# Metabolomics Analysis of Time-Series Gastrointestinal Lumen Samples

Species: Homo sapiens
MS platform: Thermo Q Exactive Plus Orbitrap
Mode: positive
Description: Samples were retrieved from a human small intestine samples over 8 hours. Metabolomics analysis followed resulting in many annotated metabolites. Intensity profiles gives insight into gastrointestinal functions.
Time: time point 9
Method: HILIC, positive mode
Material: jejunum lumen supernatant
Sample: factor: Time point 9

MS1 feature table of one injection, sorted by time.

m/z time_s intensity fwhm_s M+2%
83.061 54 5.4e6 9 -
88.076 54 3.2e6 2 -
74.097 55 2.4e6 2 -
663.455 57 1.1e7 2 12
708.513 57 8.5e6 3 12
680.482 57 7.9e6 2 11
536.167 57 6.5e6 2 33
88.076 57 3.0e6 4 -
419.316 58 7.1e6 2 4
464.374 58 3.2e6 2 -
226.181 62 4.4e7 2 -
338.342 62 3.2e7 2 3
228.196 62 2.0e7 2 -
244.191 62 1.4e7 2 -
431.385 62 6.8e6 3 4
208.170 62 5.8e6 2 -
209.154 62 4.8e6 2 -
370.296 62 2.5e6 2 -
158.154 63 2.3e7 2 -
585.271 63 4.6e6 2 10
247.227 63 3.5e6 2 -
354.337 63 3.8e6 2 -
83.061 66 5.1e6 5 -
88.076 66 2.9e6 5 -
331.130 67 1.7e7 3 2
315.135 67 1.0e7 3 2
207.160 67 2.9e6 3 -
228.196 68 1.6e7 2 1
273.254 68 4.2e6 2 -
83.061 69 5.2e6 5 -
88.076 69 3.1e6 7 -
279.094 69 2.4e6 2 -
214.180 69 2.8e6 2 -
251.186 72 3.0e6 3 -
341.281 73 1.8e7 2 2
135.102 73 8.8e6 2 1
231.094 73 1.7e7 2 1
111.092 73 5.9e6 2 -
172.134 74 3.5e6 2 -
307.167 75 3.8e6 2 -
80.050 76 5.6e7 2 -
195.088 76 1.3e7 2 -
204.145 77 6.0e6 2 -
193.144 77 2.4e6 2 -
216.196 77 4.7e6 2 -
118.065 77 2.5e6 4 -
83.061 80 5.2e6 10 -
88.076 80 3.7e6 9 -
272.223 80 3.4e6 2 -
96.045 81 2.7e6 2 -
151.087 82 3.3e6 2 -
144.066 82 2.5e6 2 -
248.023 83 5.7e6 2 4
152.071 83 1.1e7 2 -
308.151 84 3.5e6 2 -
244.191 85 7.5e7 2 1
226.181 85 4.8e7 2 1
289.249 85 1.9e7 2 1
88.076 85 3.2e6 8 -
118.065 85 2.9e6 12 -
114.092 87 1.2e7 2 -
230.176 88 9.6e6 2 -
212.165 88 7.2e6 2 -
434.076 88 4.3e6 2 -
275.234 88 3.9e6 2 -
83.061 90 5.4e6 4 -
232.028 90 1.8e8 2 5
249.055 90 4.7e7 2 4
152.071 90 3.0e7 2 -
198.149 90 1.1e7 2 -
216.160 90 8.6e6 2 -
453.370 91 3.1e6 2 -
88.076 91 2.6e6 2 -
83.061 92 5.2e6 2 -
333.145 92 3.1e6 2 -
229.155 92 2.9e6 1 -
301.119 92 2.5e6 2 -
170.118 92 1.1e7 2 -
188.129 92 5.6e6 2 -
233.187 92 4.9e6 1 -
83.061 93 6.1e6 3 -
118.065 96 2.8e6 10 -
83.061 96 5.7e6 2 -
88.076 96 3.2e6 4 -
88.076 98 3.1e6 3 -
195.123 99 3.4e7 3 1
212.150 99 3.6e6 2 -
240.181 99 2.4e6 2 -
88.076 100 2.9e6 2 -
262.039 101 2.9e6 4 5
239.149 102 7.7e6 2 -
256.176 102 4.7e6 2 -
232.028 103 3.5e7 3 5
151.097 103 1.6e7 2 -
249.055 103 9.0e6 3 4
168.123 103 5.7e6 3 -
152.071 103 5.3e6 3 -
196.155 103 3.0e6 3 -
88.076 103 3.0e6 2 -
83.061 104 5.5e6 6 -
